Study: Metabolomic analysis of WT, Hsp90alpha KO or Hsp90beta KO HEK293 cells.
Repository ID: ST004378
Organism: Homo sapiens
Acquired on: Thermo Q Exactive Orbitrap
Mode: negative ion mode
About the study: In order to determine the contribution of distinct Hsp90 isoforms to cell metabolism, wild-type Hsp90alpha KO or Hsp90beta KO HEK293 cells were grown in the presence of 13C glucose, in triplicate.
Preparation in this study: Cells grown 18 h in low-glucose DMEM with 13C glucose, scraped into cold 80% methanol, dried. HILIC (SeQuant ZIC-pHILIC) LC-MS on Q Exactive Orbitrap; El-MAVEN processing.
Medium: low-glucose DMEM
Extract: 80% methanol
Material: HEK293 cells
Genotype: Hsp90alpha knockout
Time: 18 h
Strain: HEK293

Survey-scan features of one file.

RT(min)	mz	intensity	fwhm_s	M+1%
0.64	122.025	1.8e5	5	-
0.75	112.988	3.8e4	9	-
0.86	112.988	3.4e4	12	-
0.90	112.015	1.2e5	276	-
0.97	250.835	4.6e4	64	-
1.10	192.876	3.5e4	77	-
1.15	112.988	3.4e4	7	-
1.24	248.838	3.7e4	64	-
1.28	112.988	3.3e4	58	-
1.33	180.926	3.7e4	72	-
1.35	119.039	3.5e4	108	-
1.48	200.889	4.0e4	82	-
1.57	268.801	4.5e4	89	-
1.61	198.892	5.3e4	80	-
1.79	627.526	1.1e5	14	43
1.79	722.522	3.8e4	13	-
1.81	403.307	3.1e5	15	27
1.81	818.606	1.9e5	15	48
1.81	655.558	1.7e5	17	43
1.81	790.575	9.9e4	13	49
1.81	816.590	6.8e4	15	45
1.81	844.625	6.7e4	12	59
1.81	747.527	4.1e4	11	76
1.83	393.278	3.0e5	15	21
1.83	885.569	5.1e4	13	-
1.83	742.549	3.9e4	11	-
1.83	794.560	3.3e4	12	-
1.83	85.156	3.3e4	6	-
1.85	375.275	7.8e4	13	-
1.85	297.153	5.4e4	13	-
1.85	445.354	4.4e4	12	-
1.85	367.212	3.8e4	12	-
1.85	750.556	3.6e4	7	-
1.87	473.218	3.4e5	15	29
1.87	155.002	2.1e5	7	-
1.87	265.148	1.9e5	12	13
1.87	445.200	1.2e5	16	27
1.87	445.187	1.0e5	15	-
1.87	365.246	9.0e4	13	-
1.87	761.595	8.3e4	15	46
1.87	313.079	6.5e4	25	-
1.87	788.559	5.1e4	22	55
1.87	449.174	3.9e4	15	-
1.87	367.244	3.5e4	15	-
1.87	804.589	3.3e4	13	-
1.89	329.270	8.2e4	13	-
1.89	327.233	7.1e4	15	-
1.89	325.184	5.8e4	25	-
1.89	365.267	4.7e4	18	-
1.89	421.155	4.5e4	13	-
1.89	136.892	4.4e4	6	-
1.89	683.592	4.4e4	26	64
1.89	205.160	3.6e4	34	-
1.89	294.982	3.6e4	10	-
1.89	760.526	3.4e4	15	-
1.91	269.249	1.3e5	22	-
1.91	235.134	8.8e4	16	-
1.91	319.241	6.1e4	16	-
1.91	309.153	3.6e4	10	-
1.91	308.998	3.3e4	14	-
1.93	239.060	2.7e5	17	-
1.93	343.285	6.8e4	16	-
1.93	351.221	3.7e4	17	-
1.93	128.045	3.3e4	238	-
1.95	303.233	1.9e5	13	28
1.95	315.254	1.5e5	16	-
1.95	279.233	1.0e5	16	-
1.95	311.169	9.3e4	17	-
1.95	291.210	6.8e4	15	-
1.95	223.028	5.5e4	17	-
1.95	276.992	4.0e4	10	-
1.95	231.164	3.5e4	10	-
1.95	241.057	3.4e4	7	-
1.97	70.818	4.4e4	15	-
1.97	251.202	3.9e4	12	-
1.97	115.754	3.7e4	12	-
1.99	253.218	4.6e5	15	17
1.99	241.217	1.4e5	30	20
1.99	297.244	1.4e5	17	21
1.99	301.239	1.0e5	17	-
1.99	267.233	7.2e4	15	-
1.99	447.134	4.0e4	15	-
1.99	198.077	3.4e4	6	-
2.01	337.236	9.2e4	15	-
2.01	225.062	8.4e4	14	-
2.03	239.129	6.6e4	19	-
2.05	269.212	2.9e5	15	16
2.05	277.181	2.0e5	13	-
2.05	225.186	8.7e4	15	-
2.05	239.202	4.5e4	14	-
2.07	165.041	1.5e5	18	-
2.07	277.166	1.0e5	10	-
2.07	299.202	4.5e4	16	-
2.09	299.259	3.9e4	18	-
2.11	293.176	1.5e5	14	18
2.11	179.071	5.1e4	27	-
2.11	278.184	3.7e4	11	-
2.13	195.139	3.6e4	14	-
2.16	155.002	2.2e5	34	-
2.16	271.228	1.0e5	15	-
